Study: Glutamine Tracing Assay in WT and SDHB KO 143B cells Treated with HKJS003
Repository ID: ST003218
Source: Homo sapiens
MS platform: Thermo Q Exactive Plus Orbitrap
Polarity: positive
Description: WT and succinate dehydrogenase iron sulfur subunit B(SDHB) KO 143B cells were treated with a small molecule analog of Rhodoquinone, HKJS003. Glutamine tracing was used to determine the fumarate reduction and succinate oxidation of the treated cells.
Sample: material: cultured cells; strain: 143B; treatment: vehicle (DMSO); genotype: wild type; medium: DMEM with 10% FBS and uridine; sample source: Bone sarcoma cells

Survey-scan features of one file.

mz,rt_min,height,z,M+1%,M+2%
74.097,0.15,7.8e6,-,-,-
136.062,0.22,1.0e6,-,-,-
88.076,0.29,3.0e6,-,-,-
74.097,0.41,8.3e6,-,-,-
136.062,0.54,1.2e6,-,-,-
74.097,0.63,8.1e6,-,-,-
88.076,0.76,3.3e6,-,-,-
136.062,0.83,1.1e6,-,-,-
74.097,0.88,8.3e6,-,-,-
88.076,0.90,3.0e6,-,-,-
136.062,1.02,1.1e6,-,-,-
113.108,1.02,8.5e5,-,-,-
104.107,1.05,1.5e6,1,6,-
130.159,1.07,2.7e7,1,9,-
74.097,1.12,7.6e6,-,-,-
136.062,1.22,1.1e6,-,-,-
74.097,1.24,7.5e6,-,-,-
157.170,1.24,2.4e6,1,10,-
139.123,1.27,5.4e5,-,-,-
88.076,1.36,3.3e6,-,-,-
88.076,1.46,3.2e6,-,-,-
136.062,1.48,1.2e6,-,-,-
113.108,1.58,8.4e5,-,-,-
74.097,1.61,7.0e6,-,-,-
88.076,1.61,2.9e6,-,-,-
104.107,1.63,7.1e5,-,-,-
74.097,1.70,7.3e6,-,-,-
139.123,1.73,5.4e5,-,-,-
88.076,1.85,3.2e6,-,-,-
339.290,1.90,5.8e5,1,24,-
708.512,1.95,4.7e5,1,58,11
663.454,1.97,4.4e5,1,43,-
391.284,1.99,3.9e6,1,26,-
436.342,1.99,1.8e6,1,29,6
149.024,1.99,1.3e6,1,10,-
806.570,2.02,1.1e6,1,48,-
834.600,2.02,8.0e5,1,46,-
758.570,2.04,9.9e6,1,47,-
784.585,2.04,3.5e6,1,46,-
808.585,2.04,2.3e6,1,51,-
744.591,2.04,1.7e6,1,49,-
782.570,2.04,1.7e6,1,51,-
810.600,2.04,1.4e6,1,47,-
536.166,2.04,1.2e6,1,51,30
768.589,2.04,1.1e6,1,49,-
832.585,2.04,9.3e5,1,49,-
772.585,2.04,8.6e5,1,47,-
756.554,2.04,8.3e5,1,49,-
770.605,2.04,7.5e5,1,50,-
794.605,2.04,7.4e5,1,50,-
744.554,2.04,5.9e5,1,42,-
780.554,2.04,5.8e5,1,58,-
792.590,2.04,5.1e5,1,50,-
718.539,2.04,4.9e5,1,47,-
716.559,2.04,4.6e5,1,48,-
774.599,2.04,3.8e5,1,43,-
760.585,2.07,1.5e7,1,45,20
786.601,2.07,1.3e7,1,49,19
732.554,2.07,1.2e7,1,44,22
718.575,2.07,3.4e6,1,45,17
393.286,2.07,2.3e6,1,21,3
730.539,2.07,1.8e6,1,43,-
704.523,2.07,1.8e6,1,47,-
706.538,2.07,1.6e6,1,40,27
610.185,2.07,1.1e6,1,60,42
746.570,2.07,1.1e6,1,45,19
376.260,2.07,1.0e6,1,24,-
84.509,2.07,7.3e5,-,-,-
87.400,2.07,6.2e5,-,-,-
812.615,2.07,6.0e5,1,41,-
81.395,2.07,5.8e5,-,-,-
84.285,2.07,5.0e5,-,-,-
678.507,2.07,5.0e5,1,46,26
796.620,2.07,4.4e5,1,47,-
746.606,2.09,3.9e6,1,50,15
772.621,2.09,1.0e6,1,53,-
684.204,2.09,8.4e5,-,-,-
692.559,2.09,4.5e5,1,38,-
431.095,2.12,1.4e6,1,25,-
184.074,2.12,4.8e5,-,-,-
814.632,2.12,4.8e5,1,46,22
774.636,2.12,4.7e5,-,-,-
367.132,2.14,3.8e5,-,-,-
703.575,2.16,2.6e6,1,44,19
701.560,2.16,5.7e5,1,43,-
331.205,2.21,4.1e5,1,26,-
114.038,2.24,1.8e6,1,6,4
685.204,2.24,4.9e5,-,-,-
335.106,2.26,2.2e7,1,17,4
160.043,2.26,2.2e7,1,6,4
380.164,2.26,2.1e7,1,20,4
176.071,2.26,1.2e7,1,11,-
357.088,2.26,1.7e6,1,16,-
522.356,2.26,1.7e6,1,27,-
524.372,2.26,1.0e6,1,32,9
352.133,2.26,7.4e5,1,16,-
373.062,2.26,4.2e5,-,-,-
496.340,2.31,2.2e6,1,26,14
273.091,2.33,3.6e6,1,22,2
482.361,2.33,8.8e5,1,28,9
309.127,2.36,1.8e6,1,17,-
300.290,2.38,1.3e6,1,18,-
282.279,2.38,5.3e5,1,21,-
343.296,2.43,9.3e5,1,18,-
154.990,2.45,4.1e5,-,-,-
136.062,2.48,1.0e6,-,-,-
104.107,2.53,1.3e6,-,-,-
239.149,2.53,7.2e5,-,-,-
195.123,2.55,5.1e5,-,-,-
74.097,2.62,8.2e6,-,-,-
88.076,2.70,3.4e6,-,-,-
113.108,2.70,8.2e5,-,-,-
246.076,2.70,6.0e5,1,16,-
160.076,2.74,1.1e7,1,11,1
74.097,2.74,8.8e6,-,-,-
154.990,2.74,7.4e5,-,-,-
88.076,2.91,3.3e6,-,-,-
104.107,2.96,1.5e6,1,5,-
136.062,3.08,1.3e6,-,-,-
298.097,3.11,3.3e6,1,10,7
181.109,3.11,5.6e5,1,8,-
74.097,3.18,7.2e6,-,-,-
174.055,3.18,1.1e6,1,13,-
279.091,3.23,7.6e5,1,13,4
79.022,3.28,2.3e6,1,3,5
123.056,3.33,1.5e7,1,7,-
113.108,3.33,7.9e5,-,-,-
167.093,3.40,1.3e7,1,8,-
104.107,3.40,1.3e6,-,-,-
100.113,3.40,4.0e5,-,-,-
263.096,3.50,7.9e5,1,13,5
456.126,3.50,6.4e5,1,26,-
178.123,3.52,1.3e7,1,12,-
74.097,3.52,7.4e6,1,5,-
88.076,3.52,3.2e6,-,-,-
246.170,3.57,8.1e5,-,-,-
113.108,3.57,7.5e5,-,-,-
74.097,3.62,6.7e6,-,-,-
136.062,3.67,1.2e6,-,-,-
134.060,3.79,7.4e5,-,-,-
83.061,3.81,5.7e5,-,-,-
74.097,3.84,7.5e6,-,-,-
271.075,3.84,2.6e6,1,11,-
136.062,3.84,1.2e6,-,-,-
113.108,3.86,7.4e5,-,-,-
170.081,3.88,4.4e7,1,9,-
152.071,3.88,5.8e6,1,9,-
139.123,3.91,4.6e5,-,-,-
128.954,3.93,3.8e5,-,-,-
168.066,3.96,1.0e6,1,9,26
150.055,3.96,9.3e5,1,9,-
113.108,4.01,7.5e5,-,-,-
74.097,4.05,6.7e6,-,-,-
232.154,4.10,3.5e6,1,12,19
335.106,4.22,6.7e5,1,17,5
88.076,4.25,3.1e6,-,-,-
268.104,4.27,8.3e5,1,11,6
222.116,4.35,1.0e6,1,11,-
136.062,4.42,1.4e6,-,-,-
113.108,4.44,6.8e5,-,-,-
74.097,4.47,6.4e6,1,6,-
242.100,4.51,6.0e6,1,10,1
202.108,4.51,1.5e6,1,10,-
90.055,4.51,3.8e5,-,-,-
220.118,4.54,4.5e7,1,10,1
170.081,4.56,1.7e6,1,10,-
353.117,4.56,8.7e5,-,-,-
184.097,4.56,5.5e5,1,10,-
152.071,4.56,5.0e5,1,9,-
264.082,4.56,4.0e5,1,12,-
136.062,4.59,2.4e6,-,-,-
104.107,4.61,1.0e6,1,11,-
115.070,4.63,8.4e5,-,-,-
198.087,4.66,2.7e6,1,9,-
136.048,4.66,9.7e5,-,-,-
74.097,4.68,7.2e6,1,5,-
227.125,4.73,1.0e6,1,11,-
86.061,4.73,4.5e5,-,-,-
136.048,4.75,1.6e6,-,-,-
115.064,4.75,4.4e5,-,-,-
114.067,4.78,4.2e7,1,4,-
74.097,4.80,7.7e6,-,-,-
218.139,4.80,3.4e6,1,12,2
237.087,4.80,6.9e5,1,13,-
83.061,4.83,5.8e5,-,-,-
188.068,4.85,3.8e5,-,-,-
88.076,4.87,3.5e6,-,-,-
86.061,4.87,7.0e5,-,-,-
121.078,4.87,3.9e5,-,-,-
166.086,4.90,1.1e8,1,10,-
120.081,4.90,7.7e7,1,9,-
103.055,4.90,4.9e6,1,9,-
144.081,4.90,2.6e6,1,11,11
118.066,4.90,2.2e6,1,8,7
149.060,4.90,1.2e6,1,9,-
190.086,4.90,1.0e6,1,14,-
250.051,4.90,9.3e5,1,10,11
131.049,4.90,8.2e5,1,9,-
107.050,4.90,7.6e5,1,10,-
207.113,4.90,6.7e5,1,12,-
167.084,4.90,6.2e5,1,12,-
91.055,4.90,5.5e5,1,12,-
210.050,4.92,8.1e5,-,-,-
234.077,4.95,3.8e6,1,9,5
90.092,4.95,7.7e5,-,-,-
241.155,4.95,4.6e5,1,16,-
158.118,4.97,5.2e5,-,-,-
74.097,4.99,7.6e6,-,-,-
144.982,4.99,5.7e5,-,-,-
104.107,5.04,1.8e6,-,-,-
113.108,5.04,7.8e5,-,-,-
141.066,5.04,5.8e5,-,-,-
139.098,5.07,1.5e6,1,6,-
100.113,5.07,5.1e5,-,-,-
113.048,5.07,5.0e5,-,-,-
74.097,5.19,8.6e6,-,-,-
86.097,5.23,3.2e6,-,-,-
113.048,5.23,1.2e6,1,5,-
112.051,5.26,1.8e6,1,4,8
86.097,5.28,1.3e7,-,-,-
87.094,5.28,1.3e6,-,-,-
210.114,5.28,3.8e5,-,-,-
104.107,5.31,1.2e6,1,7,-
228.098,5.33,6.9e5,1,13,-
262.165,5.33,5.7e5,1,17,-
124.087,5.33,4.3e5,-,-,-
209.092,5.35,3.5e6,1,10,-
192.066,5.35,1.1e6,1,12,-
94.066,5.35,5.4e5,-,-,-
136.076,5.35,3.8e5,-,-,-
132.096,5.35,3.8e5,-,-,-
104.071,5.38,8.4e5,-,-,-
87.094,5.40,4.1e6,-,-,-
176.066,5.40,5.4e5,1,12,-
134.102,5.42,8.0e5,1,7,-
173.129,5.42,7.6e5,1,8,-
221.092,5.42,6.6e5,1,13,-
132.097,5.42,5.0e5,-,-,-
124.087,5.45,8.2e5,1,7,-
113.108,5.45,8.0e5,-,-,-
95.061,5.45,4.8e5,-,-,-
114.067,5.50,1.0e6,-,-,-
168.077,5.50,5.1e5,1,7,-
88.076,5.54,3.5e6,-,-,-
101.108,5.54,5.1e5,-,-,-
208.085,5.54,4.5e5,-,-,-
226.109,5.57,9.6e6,1,4,1
248.090,5.57,5.4e6,1,3,-
168.090,5.57,3.5e6,1,2,-
136.064,5.57,1.7e6,-,-,-
89.055,5.57,9.1e5,-,-,-
264.064,5.57,6.8e5,-,-,-
150.059,5.59,9.8e5,-,-,-
190.075,5.59,7.1e5,-,-,-
133.032,5.62,5.6e5,-,-,-
204.123,5.64,2.3e7,1,10,2
104.053,5.69,1.1e6,-,-,-
104.071,5.69,9.2e5,-,-,-
132.102,5.71,8.3e7,1,0,1
133.099,5.71,1.6e7,1,6,-
133.105,5.71,5.6e6,1,3,1
119.090,5.71,2.8e6,-,-,-
87.100,5.71,2.5e6,1,3,-
141.066,5.71,8.2e5,-,-,-
137.046,5.71,5.5e5,-,-,-
130.087,5.71,5.4e5,-,-,-
87.094,5.74,8.7e6,1,6,-
123.056,5.74,6.3e5,-,-,-
291.070,5.74,4.6e5,1,13,21
86.097,5.76,4.0e7,1,0,1
104.107,5.76,9.8e5,-,-,-
118.091,5.76,6.3e5,1,10,58
118.087,5.81,9.0e7,1,0,-
150.059,5.81,4.4e7,1,0,5
133.032,5.81,1.5e7,1,5,4
74.097,5.81,9.3e6,-,-,-
87.094,5.81,5.9e6,-,-,-
119.090,5.81,4.9e6,1,7,-
104.053,5.81,4.4e6,1,5,4
88.076,5.81,3.8e6,-,-,-
151.062,5.81,2.3e6,1,10,5
151.055,5.81,9.0e5,-,-,-
90.092,5.81,7.2e5,-,-,-
102.055,5.83,7.1e5,-,-,-
194.022,5.83,6.0e5,-,-,-
227.079,5.83,4.3e5,-,-,-
188.071,5.85,1.2e7,1,13,1
205.097,5.85,1.0e7,1,12,-
146.060,5.85,6.6e5,-,-,-
250.051,5.88,6.2e5,1,11,9
249.061,5.88,4.8e5,1,18,-
88.076,5.90,3.8e6,-,-,-
196.098,5.90,1.8e6,-,-,-
218.080,5.90,9.0e5,-,-,-
83.061,5.95,5.5e5,-,-,-
74.097,6.00,9.2e6,-,-,-
112.051,6.00,4.6e5,-,-,-
139.050,6.02,2.0e6,1,8,-
104.071,6.05,6.1e5,-,-,-
74.097,6.07,1.1e7,-,-,-
74.097,6.14,1.1e7,-,-,-
112.051,6.14,1.2e6,1,5,3
244.093,6.14,4.7e5,1,10,-
282.120,6.17,8.1e5,1,12,-
266.075,6.17,5.9e5,1,10,-
204.123,6.17,4.9e5,-,-,-
74.097,6.19,1.2e7,-,-,-
74.097,6.27,1.1e7,-,-,-
104.107,6.31,9.8e5,1,5,-
128.954,6.31,7.9e5,-,-,-
139.123,6.31,6.9e5,-,-,-
204.134,6.31,4.2e5,1,12,-
72.081,6.34,2.7e6,-,-,-
203.139,6.41,1.0e6,1,11,8
146.165,6.41,4.2e5,-,-,-
74.097,6.43,1.5e7,-,-,-
104.071,6.43,1.4e6,1,5,-
73.078,6.43,1.0e6,-,-,-
72.081,6.46,1.4e7,1,7,-
83.061,6.46,5.2e5,-,-,-
88.076,6.48,3.9e6,-,-,-
119.084,6.48,3.7e6,-,-,-
244.079,6.48,4.9e5,1,8,-
118.087,6.51,5.6e7,1,6,-
72.081,6.51,1.9e7,1,5,-
73.078,6.51,1.5e6,-,-,-
162.050,6.51,9.3e5,-,-,-
130.087,6.51,6.7e5,1,9,-
100.113,6.51,6.1e5,-,-,-
113.108,6.53,2.1e6,-,-,-
159.113,6.53,5.0e5,1,8,-
116.071,6.55,3.0e6,1,12,-
121.088,6.55,1.2e6,-,-,-
288.203,6.55,4.1e5,1,12,-
74.079,6.65,1.3e6,-,-,-
119.075,6.65,7.8e5,-,-,-
73.079,6.65,4.9e5,-,-,-
120.085,6.68,1.1e6,-,-,-
306.081,6.68,4.4e5,-,-,-
117.068,6.70,1.4e7,-,-,-
136.076,6.70,2.0e6,-,-,-
73.070,6.70,6.9e5,-,-,-
70.066,6.72,5.4e6,-,-,-
121.082,6.72,2.2e6,-,-,-
160.035,6.72,4.2e5,-,-,-
120.078,6.75,9.0e6,-,-,-
117.074,6.75,8.0e6,-,-,-
75.076,6.75,4.8e6,-,-,-
194.118,6.77,5.6e5,-,-,-
116.071,6.79,1.5e8,1,0,2
122.085,6.79,6.7e7,-,-,-
121.088,6.79,6.6e7,1,0,-
117.068,6.79,2.1e7,1,16,15
119.081,6.79,1.3e7,-,-,-
120.078,6.79,1.3e7,1,1,4
117.074,6.79,1.1e7,1,6,30
74.079,6.79,6.0e6,-,-,-
120.084,6.79,3.1e6,-,-,-
71.063,6.79,1.6e6,-,-,-
111.092,6.79,1.1e6,-,-,-
131.163,6.79,1.1e6,-,-,-
157.097,6.79,9.3e5,1,11,-
74.097,6.82,1.6e7,-,-,-
70.066,6.82,7.1e6,1,10,13
73.070,6.82,1.1e6,-,-,-
138.053,6.82,4.6e5,-,-,-
250.051,6.84,1.3e6,1,11,13
241.155,6.84,4.3e5,-,-,-
182.081,6.87,2.4e7,1,10,1
165.055,6.87,6.1e6,1,11,-
170.093,6.87,4.3e6,1,8,-
234.077,6.87,2.7e6,1,8,4
123.044,6.87,2.5e6,1,8,-
147.044,6.87,1.3e6,1,10,-
119.049,6.87,1.3e6,-,-,-
91.055,6.87,8.4e5,1,9,-
189.123,6.87,6.8e5,-,-,-
137.079,6.87,6.1e5,-,-,-
116.065,6.87,4.3e5,-,-,-
158.092,6.87,4.2e5,-,-,-
95.050,6.87,3.9e5,-,-,-
226.045,6.89,1.4e6,1,13,-
136.076,6.94,6.7e6,-,-,-
147.044,6.94,1.3e6,-,-,-
83.061,6.94,5.5e5,-,-,-
115.123,6.99,4.4e5,-,-,-
88.076,7.01,4.0e6,-,-,-
104.107,7.01,1.4e6,-,-,-
119.082,7.01,8.4e5,-,-,-
95.061,7.01,4.4e5,-,-,-
128.071,7.03,1.6e6,1,7,-
74.097,7.06,1.5e7,-,-,-
123.041,7.06,1.1e6,1,14,-
164.067,7.06,5.3e5,-,-,-
88.076,7.08,4.1e6,-,-,-
146.165,7.08,5.4e5,1,9,-
128.954,7.11,7.1e5,-,-,-
144.982,7.13,4.2e5,-,-,-
74.097,7.16,1.5e7,-,-,-
104.071,7.16,6.4e5,-,-,-
